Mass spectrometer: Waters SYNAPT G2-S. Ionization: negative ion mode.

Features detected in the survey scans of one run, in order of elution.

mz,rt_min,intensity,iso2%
327.100,9.34,2.0e2,-
150.985,9.34,1.9e2,-
215.087,9.34,1.9e2,-
146.932,9.34,1.8e2,-
237.064,9.34,1.7e2,-
393.088,9.34,1.4e2,-
474.114,9.39,2.2e2,-
943.306,9.39,2.2e2,-
357.035,9.39,1.9e2,-
479.200,9.39,1.8e2,-
225.067,9.39,1.8e2,-
492.178,9.39,1.7e2,-
439.219,9.39,1.6e2,-
527.123,9.39,1.5e2,-
193.028,9.39,1.4e2,-
385.057,9.44,2.0e2,-
516.146,9.44,1.8e2,-
658.162,9.49,3.2e2,-
293.034,9.49,2.8e2,-
653.263,9.49,2.8e2,-
395.117,9.49,2.7e2,-
1031.202,9.49,2.4e2,-
337.046,9.49,2.4e2,-
384.021,9.49,2.2e2,-
336.107,9.49,2.2e2,-
178.972,9.49,1.9e2,-
400.980,9.49,1.8e2,-
412.040,9.49,1.7e2,-
290.974,9.49,1.5e2,-
489.102,9.49,1.5e2,-
485.103,9.54,2.8e2,-
840.174,9.54,2.7e2,-
431.031,9.54,2.5e2,-
285.103,9.54,2.5e2,-
463.140,9.54,2.4e2,-
238.980,9.54,2.3e2,-
467.240,9.54,2.3e2,-
544.115,9.54,2.3e2,-
263.070,9.54,2.3e2,-
1018.293,9.54,2.2e2,-
